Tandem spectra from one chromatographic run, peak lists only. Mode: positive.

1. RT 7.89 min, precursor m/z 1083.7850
117.0857 33
203.0427 34
420.3338 41
421.1725 39
421.2278 45
421.3081 40
422.3267 48
423.2142 44
423.2754 44
423.3337 35
424.3051 47
425.2056 49
425.2879 47
425.3273 49
519.1232 33
520.9160 32
537.3929 35
685.4385 107
686.4396 75
933.4974 33
958.1154 31
1083.7744 999

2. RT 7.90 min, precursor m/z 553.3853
122.1047 55
136.1095 54
187.1447 57
188.1152 58
199.1451 61
203.1505 51
243.2223 72
257.2265 57
258.1722 51
298.3468 82
309.2581 54
312.1488 54
411.2094 52
452.4028 57
481.4201 54
504.3826 60
511.3618 54
550.6258 66
551.3533 80
551.4233 76
551.6371 73
553.3792 999

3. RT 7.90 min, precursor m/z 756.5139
76.0182 155
94.0641 999
94.0817 145
125.0651 162
178.0948 184
226.8652 138
327.0946 191
331.2196 162
404.2688 184
421.2550 145
495.2452 261
551.3422 258
567.3508 166
647.4175 219
649.3079 159
663.4474 145
685.4261 413
686.4466 332
687.4241 201
688.4551 155
691.3722 176
753.9626 180

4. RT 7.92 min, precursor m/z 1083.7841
212.1035 47
297.1668 40
322.1465 38
340.7704 45
379.1872 38
419.2745 92
419.3387 39
420.2938 44
421.2271 58
422.2535 50
422.3203 49
423.1956 95
423.2437 60
424.1521 44
425.2106 52
425.3232 48
537.3975 41
685.4385 118
686.5138 40
703.5085 40
1076.4039 50
1083.7738 999

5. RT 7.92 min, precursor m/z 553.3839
107.0506 87
107.0815 104
109.0990 87
117.0685 93
145.1048 85
155.0713 83
197.1168 93
199.1254 100
298.3380 85
363.1448 83
369.2119 116
380.2227 89
409.2623 91
423.4515 93
428.3063 81
436.4592 81
486.4947 112
510.0529 137
513.2763 85
550.6254 114
551.3575 127
553.3784 999

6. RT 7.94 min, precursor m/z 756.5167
94.0645 999
95.0650 190
95.0805 242
203.0627 203
304.9785 169
425.1778 225
495.2807 281
537.6562 177
538.4087 190
553.3820 190
565.0590 225
587.4127 229
650.4600 229
685.4406 848
686.4402 753
686.7489 208
687.4453 402
691.9274 195
692.9011 208
736.2307 182
737.4786 234
738.5059 195

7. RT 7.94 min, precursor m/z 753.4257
94.0648 240
303.9020 90
344.1850 97
357.3691 109
384.8123 93
460.1106 95
551.3239 123
562.2711 90
603.3657 101
647.4183 127
671.1134 95
684.4298 101
684.4662 90
685.4279 999
686.0658 88
686.4350 458
687.4324 171
691.9268 90
692.8963 127
693.3994 101
720.3804 86
722.3837 130

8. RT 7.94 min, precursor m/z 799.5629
134.0979 111
136.0809 62
136.1114 999
137.1079 254
138.0996 64
141.1027 56
142.1235 61
343.2109 62
350.3120 69
393.1418 57
464.2439 56
466.4851 64
468.8394 71
495.2525 60
580.4198 85
592.2270 57
608.4034 57
662.3563 65
685.4399 88
686.4317 76
728.9689 71
796.5454 70

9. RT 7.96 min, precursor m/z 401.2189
55.9691 341
105.0746 275
147.1089 287
190.1678 299
191.1446 640
197.0386 329
210.0275 281
215.1201 335
231.9325 317
242.9944 281
244.1647 311
246.0903 293
262.0562 353
264.0441 461
271.0978 299
278.0835 544
279.0767 287
298.2212 335
325.1460 359
352.6819 999
353.6800 449
354.0320 323

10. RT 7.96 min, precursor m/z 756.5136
65.8851 137
94.0648 407
95.0630 140
155.0887 146
185.1055 179
202.1165 134
405.9193 140
409.2665 152
464.3081 140
495.2834 234
495.8326 146
577.3167 149
591.3630 149
647.4344 164
663.4169 146
685.4329 999
686.4347 793
686.9417 158
687.4318 246
692.4141 164
693.4135 210
718.4530 143

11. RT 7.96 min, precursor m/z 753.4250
94.0654 303
133.0961 98
392.9325 93
411.2903 98
439.2107 98
464.3038 82
495.2658 126
535.3076 82
550.8425 91
591.3418 82
648.4171 102
664.4476 110
685.4366 999
686.4377 442
687.4480 134
691.8984 82
692.4111 104
692.8633 89
692.9485 128
693.3939 82
720.3609 102
751.0255 85

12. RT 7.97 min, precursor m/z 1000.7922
256.2611 264
336.9968 104
337.1089 181
337.1722 104
338.2574 142
338.3411 999
339.3459 164
341.2638 228
342.1534 95
342.2943 102
439.1962 104
440.2159 102
495.2675 315
496.2726 162
497.2678 143
551.3273 384
552.3306 228
605.4500 97
607.3924 358
663.4530 301
664.4527 173
685.4272 161

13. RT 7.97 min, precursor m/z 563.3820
120.1333 120
191.1850 148
197.1280 175
215.1142 148
227.9818 120
240.9604 105
295.1940 159
305.1766 155
310.3055 171
333.2767 124
380.2034 117
455.2394 136
495.2611 124
497.2829 109
521.3562 120
523.3581 152
525.3956 144
556.8226 144
560.4412 120
560.5025 167
561.3978 373
563.3743 999

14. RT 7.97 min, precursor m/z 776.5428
99.0789 274
109.0782 268
114.0908 880
116.1072 684
182.0905 315
251.0396 262
297.0125 268
304.0442 280
383.1520 274
440.2127 416
441.7644 357
446.8575 268
495.2673 999
496.2646 696
498.7842 327
551.3289 500
551.3621 672
553.3382 291
607.3932 529
645.4694 262
717.1732 375
773.5686 274

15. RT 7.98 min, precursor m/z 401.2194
143.0788 405
152.9447 421
161.1651 413
189.1731 487
190.0391 396
210.9947 462
218.1842 429
222.0240 405
244.7411 405
246.1723 429
250.0535 405
266.0211 421
271.1149 396
279.0978 396
317.1372 405
324.6555 759
325.6612 413
344.6572 917
345.1620 520
352.6756 413
353.6707 999
354.1768 743

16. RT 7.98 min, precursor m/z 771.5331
83.0744 86
108.0810 999
109.0774 137
151.0944 65
168.0465 92
178.9951 65
219.1673 66
227.8765 84
438.2864 66
440.1927 119
495.2612 117
551.3608 65
552.3079 101
553.3722 68
605.9052 78
607.3792 111
685.4343 239
686.4231 173
703.4166 74
727.9531 84
731.4638 68
768.5328 69

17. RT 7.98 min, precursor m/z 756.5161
94.0656 614
95.0683 145
115.0743 265
124.9827 114
131.0763 151
251.0647 142
285.1519 126
537.5958 159
607.3812 140
640.8607 123
647.4339 206
648.2633 117
662.4108 137
664.4627 131
683.7213 162
685.4357 999
686.4288 597
687.3639 120
687.4476 301
691.9188 167
692.8926 120
693.4354 145

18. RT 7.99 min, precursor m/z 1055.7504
393.2954 502
394.2993 127
685.4337 999
686.4369 455
687.4391 126

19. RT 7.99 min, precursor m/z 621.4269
109.1031 742
139.0016 697
185.0756 560
217.1037 651
231.0058 697
237.1230 636
248.2376 666
255.1626 711
286.0029 591
340.3517 681
353.2719 560
395.0498 621
439.8044 591
445.2557 545
501.6729 697
527.0206 999
579.4608 651
617.2058 636
618.7049 591
618.9228 545
619.0515 576
619.4362 560

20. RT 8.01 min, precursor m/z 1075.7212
301.1398 66
413.2653 389
414.2678 96
685.4349 999
686.4378 455
687.4433 151

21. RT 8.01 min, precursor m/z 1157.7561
62.0052 41
284.8260 45
322.9586 41
362.4017 42
362.9361 41
418.2574 71
423.8282 44
473.3183 69
475.3104 47
493.4230 43
495.2972 999
495.3697 97
496.2990 397
497.2985 73
497.3295 75
497.3735 41
497.8775 44
685.4339 957
686.4301 313
687.4409 101
697.0406 41
704.4588 41

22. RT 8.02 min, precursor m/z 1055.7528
149.0233 76
393.2961 567
394.2997 141
395.2994 40
685.4346 999
686.4374 569
687.4409 103

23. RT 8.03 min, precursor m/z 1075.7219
301.1404 43
413.2638 455
414.2670 129
685.4348 999
686.4380 543
687.4396 135

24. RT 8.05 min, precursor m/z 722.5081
439.2038 90
495.2649 108
496.2679 46
551.3276 95
607.3887 82
685.4343 999
686.4378 195

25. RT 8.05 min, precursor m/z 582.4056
117.1031 35
122.0960 38
141.0862 35
149.1316 38
155.8606 36
195.0629 35
213.1078 42
226.1884 46
242.1422 40
253.1254 37
262.8206 37
291.1016 36
347.9543 49
352.6703 52
369.2581 39
468.3786 42
534.0995 43
563.2675 38
574.7709 33
575.7256 38
579.3459 36
582.3998 999

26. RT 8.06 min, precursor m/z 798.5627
45.9758 50
121.0877 57
133.0770 46
134.0963 107
136.0253 82
136.1118 999
137.1081 185
138.0588 47
138.1043 71
383.1510 51
439.1966 45
466.3284 51
466.8077 45
495.2653 119
496.2619 61
551.3121 65
607.3773 44
608.3867 89
686.4439 60
765.4119 53
795.5303 54
795.5785 58

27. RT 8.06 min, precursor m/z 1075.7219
166.9700 196
189.0118 222
283.0221 196
301.1465 274
305.1559 233
390.3883 196
396.4202 192
411.2241 189
411.2606 237
411.3028 337
411.3415 222
411.3793 303
413.2642 999
414.2752 244
415.2808 370
416.3074 300
417.3229 292
621.5059 192
685.4307 899
685.5004 185
686.4327 744
687.4368 488

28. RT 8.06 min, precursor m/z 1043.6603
535.2947 115
552.3311 112
647.4186 420
648.4248 211
663.4498 135
664.3098 175
664.4538 114
691.4113 901
691.9160 999
692.4109 821
692.9153 657
693.4113 330
693.9174 172
700.4133 124
701.4240 125
701.9159 112
705.3377 156
720.3897 285
721.3762 224
722.3969 200
753.3572 130
960.0702 112

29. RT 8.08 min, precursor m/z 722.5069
383.1400 80
439.2025 113
495.2636 144
496.2645 53
551.3269 91
552.3301 48
607.3891 73
685.4353 999
686.4349 186

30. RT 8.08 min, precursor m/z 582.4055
85.9858 25
106.0133 30
115.1105 23
121.0886 28
122.0964 394
123.0980 67
124.0625 27
124.0870 149
138.0928 23
197.1137 25
375.1291 26
401.4888 33
427.3065 24
482.2900 23
485.3431 25
518.9650 29
545.3771 27
558.2622 25
569.5532 23
571.4453 26
578.6403 24
582.3999 999

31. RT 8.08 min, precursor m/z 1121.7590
347.1762 49
363.1730 41
403.2420 41
439.2064 184
440.2081 60
461.3889 45
495.2653 999
496.2676 395
497.2761 96
551.3281 724
552.3343 340
553.3340 86
607.3896 839
608.3942 354
609.4000 83
663.4539 701
664.4542 431
665.4595 114

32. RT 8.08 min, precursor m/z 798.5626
122.0836 117
133.0745 89
134.0932 211
136.1118 999
137.1100 312
137.1402 96
138.1009 103
210.1228 98
291.1146 273
338.3312 119
347.1763 174
348.1854 124
403.2337 133
404.2331 126
459.2823 121
466.3196 140
495.2695 115
553.3260 98
607.3976 115
740.4980 92
795.5830 158
796.5827 90

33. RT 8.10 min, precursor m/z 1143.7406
481.2829 209
482.2874 88
685.4354 999
686.4370 406
687.4403 96

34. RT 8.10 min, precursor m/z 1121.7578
347.1750 79
383.1404 44
439.2014 253
440.2079 44
495.2649 999
496.2701 422
497.2672 84
551.3267 883
552.3304 481
553.3363 112
607.3878 650
608.3932 409
609.3978 84
663.4509 746
664.4541 405
665.4572 95

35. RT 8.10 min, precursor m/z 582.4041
68.0875 25
115.1155 31
121.9992 26
122.0956 251
123.0962 56
124.0873 96
125.0739 26
159.1127 31
199.1198 30
218.1873 26
219.1850 23
242.9944 27
332.1150 31
394.0182 25
445.3333 26
447.3035 26
487.9621 29
515.5199 24
532.3389 24
582.4016 999

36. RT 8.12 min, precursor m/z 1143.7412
481.2831 285
482.2841 57
483.2925 46
685.4313 999
686.4345 342
687.4373 141
1141.8177 323

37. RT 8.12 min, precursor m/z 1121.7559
163.1445 150
176.0131 177
347.1932 181
380.2536 205
439.2059 351
455.3287 249
456.3865 239
459.3656 324
461.3788 460
495.2622 805
496.2656 218
497.2697 320
551.3299 999
552.3246 545
553.3313 160
607.3989 440
608.3962 344
609.3975 160
663.4561 682
664.4615 249
666.4496 194
685.4348 245

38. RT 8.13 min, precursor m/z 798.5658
59.0571 65
66.9247 73
95.8622 57
133.0778 89
134.0957 167
136.0198 70
136.1117 999
137.0794 59
137.1089 419
138.1098 61
222.1355 70
233.1920 65
235.0557 63
383.1388 88
466.3257 74
495.2707 79
496.2752 66
608.3860 84
663.4543 64
689.3220 65
690.4355 60
796.5605 80

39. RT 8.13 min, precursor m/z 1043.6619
383.2762 207
383.3103 118
386.3443 191
647.4201 332
648.2845 105
648.4160 150
649.4170 111
663.4468 127
665.3287 104
690.3943 108
691.2949 104
691.4116 762
691.9111 988
692.4121 999
692.9148 616
693.4047 438
693.9088 120
700.4108 105
704.3453 140
720.3759 190
721.3774 118
722.3834 105

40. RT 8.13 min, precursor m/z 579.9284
117.0877 718
130.0688 983
174.1539 734
199.1029 812
228.1319 734
272.1458 687
272.8555 827
307.0987 718
329.1220 671
331.1109 640
371.1822 999
371.2449 656
401.7874 656
402.0069 780
409.3186 765
429.2747 687
465.2094 952
522.3295 671
545.2277 656
565.3093 656
577.3354 687
577.8760 671

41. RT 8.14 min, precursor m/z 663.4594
251.0450 65
307.1095 57
327.0789 349
328.0814 68
383.1408 782
384.1443 181
439.2037 949
440.2057 238
495.2651 999
496.2678 307
497.2697 48
551.3274 458
552.3307 145
607.3884 111
608.3913 67

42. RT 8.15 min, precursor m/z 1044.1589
383.2823 84
386.3416 229
647.4166 289
648.4238 218
662.4431 125
665.3163 79
690.4090 86
691.4102 999
691.5132 81
691.9140 865
692.4100 327
692.9105 250
693.4204 134
693.9140 145
694.4127 82
694.9154 74
700.3957 96
700.9106 87
704.3427 88
720.3730 214
721.3799 142
722.3668 101

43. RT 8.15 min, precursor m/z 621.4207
211.1683 184
218.7757 175
221.2229 184
226.0506 152
244.1127 161
263.1432 157
297.1704 184
407.3361 198
433.2967 152
487.4831 193
508.7503 170
539.3835 221
551.2957 157
560.3423 175
564.3210 180
580.3382 170
599.8848 244
603.4340 212
606.8367 166
618.4279 267
619.3962 322
621.4152 999

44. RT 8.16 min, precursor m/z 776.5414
109.0761 262
113.0677 251
116.1015 230
116.1165 299
118.0850 251
287.1520 235
327.0861 230
343.9155 240
383.1405 369
431.2567 230
439.2018 999
440.1998 256
495.2605 881
496.2741 299
551.3327 636
552.3320 256
553.3416 347
554.2437 256
607.3853 967
608.3972 572
656.2747 256
772.9849 267

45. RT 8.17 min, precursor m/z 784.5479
122.0969 999
123.0957 141
124.0861 201
439.2023 67
495.2613 124
551.3240 52
607.3841 103

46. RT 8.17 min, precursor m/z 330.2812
113.8585 101
132.0694 106
147.1087 123
156.0842 110
188.0716 97
215.1288 95
230.1561 181
240.2697 101
244.1731 157
245.1672 117
274.2239 104
278.2541 95
287.0407 108
290.7924 95
299.0707 97
300.2394 201
301.2322 146
302.8238 128
314.2463 448
315.2528 141
316.2498 117
330.2781 999

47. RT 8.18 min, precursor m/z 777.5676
114.0887 185
116.1053 102
118.1204 104
378.9625 123
383.1557 98
427.9235 108
439.2012 115
495.2640 359
496.2661 442
508.2297 94
551.3237 187
552.3233 204
602.3979 104
607.3931 412
608.3800 196
663.4597 149
664.4575 157
681.4493 102
694.4634 108
698.4658 96
749.4881 113
777.5659 999

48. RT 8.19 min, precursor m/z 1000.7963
383.1386 43
439.2021 368
440.2062 95
495.2651 999
496.2657 387
497.2689 88
551.3264 800
552.3301 312
553.3332 66
607.3887 779
608.3941 466
609.3918 87
663.4521 671
664.4564 345
665.4587 63

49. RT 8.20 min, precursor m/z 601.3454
103.0464 77
189.1705 63
198.9824 83
251.0650 79
253.0494 69
255.1561 71
296.1661 81
299.9561 67
312.2581 79
313.1450 87
338.0976 85
373.1541 65
438.1994 77
495.3101 63
513.4030 77
557.4019 69
572.4161 77
585.6390 95
597.3043 85
598.3944 97
599.3134 158
601.3389 999

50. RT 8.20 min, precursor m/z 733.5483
147.1159 78
367.1118 78
472.3541 80
535.2976 88
551.3188 124
593.2094 77
647.4186 292
648.4319 127
650.3028 97
663.4685 93
665.3335 160
666.3053 82
688.4448 83
689.4963 127
691.4263 149
691.8883 99
692.9146 124
699.9346 78
720.3862 94
721.3765 121
722.3811 93
733.5384 999

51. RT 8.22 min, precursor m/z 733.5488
292.1721 115
349.2180 123
385.2110 125
509.3212 156
515.2856 115
518.1721 128
607.4033 177
608.4221 141
609.2570 120
647.4296 321
648.4169 143
664.3464 115
689.4318 154
689.4528 146
691.4175 190
691.9194 235
693.3913 123
703.7684 120
706.1358 136
724.3745 156
730.4966 120
733.5400 999

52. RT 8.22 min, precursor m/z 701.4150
223.0572 400
225.0489 316
228.1474 294
267.0025 283
281.0569 444
285.0114 749
287.0107 255
299.0535 477
300.0632 383
343.0343 339
355.0698 999
356.0707 472
358.0860 289
359.0280 549
360.0307 461
361.3326 266
369.2086 255
372.1152 289
440.7867 405
490.3089 294
641.4313 339
691.4622 394

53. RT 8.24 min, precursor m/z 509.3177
135.1152 164
149.1236 180
152.1459 164
161.1324 205
200.8763 164
239.1658 209
244.1594 188
291.7947 221
316.7938 201
318.7985 188
319.2002 192
355.3666 201
375.3565 176
376.8348 176
428.3109 184
474.3373 217
491.4684 164
506.3330 164
507.2882 176
507.3336 184
507.3868 168
509.3103 999

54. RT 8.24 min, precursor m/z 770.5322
64.9451 82
107.0715 96
108.0805 999
109.0747 388
110.0742 84
194.9906 84
219.1690 85
229.0018 87
291.1898 101
439.2048 96
440.2433 82
542.7587 87
551.2867 82
552.3171 85
607.3716 101
661.4577 82
663.4409 111
667.2625 84
685.4238 277
686.4540 162
725.5984 103
726.9930 87

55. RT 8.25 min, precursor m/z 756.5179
61.0188 140
88.9003 177
91.1000 162
94.0649 999
238.9596 150
273.1682 144
327.0747 131
439.2114 254
440.2046 150
457.8764 134
511.2182 153
523.7639 153
607.4005 131
685.4274 608
686.4366 736
687.4507 348
692.4251 199
692.9332 156
720.6904 199
722.4761 174
754.4825 137
756.5278 189

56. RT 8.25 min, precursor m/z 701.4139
207.0338 337
223.0650 999
225.0419 294
226.0445 158
267.0045 161
281.0504 240
282.0533 307
285.0096 399
287.0044 202
299.0609 256
300.0587 194
301.0585 235
341.0175 197
343.0158 186
355.0695 843
356.0679 240
359.0329 204
360.0216 197
429.0953 233
445.1260 207
684.4301 158
699.4789 189

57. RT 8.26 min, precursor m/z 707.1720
207.0271 258
208.0364 222
229.8128 222
283.0344 230
285.0208 373
297.0883 222
301.0553 329
327.0772 226
342.0249 226
345.0184 226
355.0630 337
358.0629 396
359.0427 234
383.1277 214
495.2560 262
551.3213 349
607.3902 392
646.0618 218
687.4766 230
688.4822 278
705.4761 238
707.1691 999

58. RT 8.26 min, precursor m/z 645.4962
108.0869 74
129.9873 58
139.0745 57
143.1505 66
159.0374 58
299.2259 63
409.3273 61
440.9411 67
447.7755 66
503.3423 58
509.3525 66
534.1549 61
591.4091 58
598.3849 73
610.4479 84
611.3711 62
611.9249 125
612.4200 85
625.3525 58
633.9725 62
643.0704 75
645.4902 999

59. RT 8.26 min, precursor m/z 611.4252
79.9373 28
117.0902 33
151.1093 28
173.1575 35
216.0905 30
231.1877 29
265.0064 36
281.0501 32
283.2539 28
299.2741 32
400.9826 31
441.2170 31
445.3319 31
485.3589 35
502.3247 37
574.3701 28
599.4029 32
603.5176 42
603.9382 36
608.4907 32
609.3815 33
611.4212 999

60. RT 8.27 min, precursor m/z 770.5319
72.0169 91
107.9732 93
108.0805 999
109.0798 194
112.0584 101
133.0940 107
156.0695 95
187.1068 87
219.1676 153
350.4165 83
438.2746 99
439.2116 85
441.7607 83
480.0504 89
488.7851 89
495.2674 311
553.3356 99
663.4327 87
685.4264 315
687.4298 129
703.4481 93
759.1258 85

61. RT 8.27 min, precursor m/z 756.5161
94.0638 999
94.0859 178
95.0690 185
115.0745 193
117.0923 193
195.1269 261
245.1900 171
315.2513 185
439.2126 174
468.7320 174
495.2586 207
542.7682 182
552.3201 378
607.4011 251
647.4233 236
685.4293 414
685.6024 196
686.4257 483
687.4345 305
694.8995 174
730.4533 171
753.4860 203

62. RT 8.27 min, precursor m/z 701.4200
223.0646 255
225.0385 260
227.2043 255
281.0530 333
285.0067 318
286.0080 309
301.0586 230
337.0994 240
341.0171 309
355.0636 573
356.0732 235
359.0346 323
362.0387 255
387.7502 260
395.7509 230
429.0898 245
603.0386 230
645.3661 411
656.8923 230
676.4196 235
699.4429 264
701.4205 999

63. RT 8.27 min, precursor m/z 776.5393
109.0735 190
110.0804 165
137.1192 186
169.1968 168
182.0504 186
265.0550 172
281.0538 165
383.1387 165
439.1970 680
440.2074 269
441.7899 179
455.3206 211
494.4336 161
495.2658 999
496.2755 505
551.3257 419
553.3683 168
577.4941 158
607.3942 462
607.5288 183
663.4537 261
740.3574 158

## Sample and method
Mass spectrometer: maXis
Study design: A library of known pharmacologically active compounds was pooled by plate row and analysed by LC-MS/MS to build reference spectra for a spectral library. Each run holds a pool of compounds from one library stock plate, with no biological comparison.
Run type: standard
Extract: methanol
Dose: 10 µM
Project: NIH Pharmacologically Active Library
Accession: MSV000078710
